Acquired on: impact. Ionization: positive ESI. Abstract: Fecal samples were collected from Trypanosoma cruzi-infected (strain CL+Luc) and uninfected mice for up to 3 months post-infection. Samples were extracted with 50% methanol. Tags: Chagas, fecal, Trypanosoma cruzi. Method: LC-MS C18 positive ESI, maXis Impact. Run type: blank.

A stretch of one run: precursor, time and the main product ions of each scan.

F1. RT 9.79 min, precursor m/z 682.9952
87.051   424
117.097   476
137.110   462
157.126   344
175.139   534
389.251   375
438.286   375
475.306   416
489.323   404
540.357   482
563.376   502
583.895   352
679.453   999
680.462   367

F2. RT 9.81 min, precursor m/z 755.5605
87.050   729
117.096   999
157.109   425
175.137   894
380.252   502
389.255   431
409.271   460
447.299   608
467.313   501
496.333   471
505.339   662
563.378   469
679.453   477
737.499   660

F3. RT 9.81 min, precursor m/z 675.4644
87.051   190
115.080   210
117.096   275
133.089   175
137.113   123
157.126   198
175.138   216
233.179   112
313.204   108
460.305   128
505.327   121
673.456   277
673.709   204
673.953   999

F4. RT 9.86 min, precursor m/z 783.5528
87.050   999
117.097   191
175.137   180
203.132   301
233.177   102
341.196   127
417.250   106
743.756   95
764.198   219
764.531   350
764.854   120
779.543   325
779.873   819
780.211   384

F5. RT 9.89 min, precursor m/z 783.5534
87.049   813
117.096   270
157.130   169
175.137   257
203.130   179
233.180   158
261.173   260
764.189   317
764.529   317
764.862   220
779.543   243
779.879   999
780.211   487
780.532   230

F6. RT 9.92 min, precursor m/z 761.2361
117.096   982
233.179   576
409.270   999
438.291   938
447.295   835
467.311   776
496.330   749
505.336   739
525.353   619
554.375   738
563.378   567
621.417   619
679.461   658
737.504   733

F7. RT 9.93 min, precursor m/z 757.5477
117.096   958
175.137   999
389.254   547
409.272   497
438.292   407
447.298   565
467.312   568
496.333   432
505.338   687
525.351   372
563.379   632
621.418   437
679.465   550
737.505   443

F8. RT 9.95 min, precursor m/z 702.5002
99.085   514
117.095   378
137.111   369
157.127   999
175.139   544
233.183   324
612.934   297
621.429   306
681.974   303
685.205   306
698.955   672
699.455   443
699.730   360
700.452   378

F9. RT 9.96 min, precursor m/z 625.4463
175.134   35
184.892   67
467.312   40
467.812   39
504.322   64
525.353   42
540.008   101
558.037   39
563.388   37
621.423   41
621.939   46
622.030   999
622.419   35
623.035   157

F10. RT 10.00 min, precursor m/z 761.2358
117.097   872
380.248   651
389.253   918
409.270   738
438.292   999
447.295   916
467.310   928
496.334   868
496.833   599
505.336   670
525.353   790
563.378   724
679.458   866
737.503   767

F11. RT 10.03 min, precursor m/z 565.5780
158.967   52
281.300   190
282.284   999
283.285   218
284.290   45
299.308   286
300.318   65
309.328   143
310.315   882
311.318   287
327.341   275
328.344   54
562.327   84
563.375   111

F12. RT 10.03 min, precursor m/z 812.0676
87.050   999
99.088   254
117.096   538
157.127   307
175.137   655
203.131   427
424.274   252
453.296   321
453.800   211
467.817   184
477.301   189
482.819   177
737.522   177
764.538   182
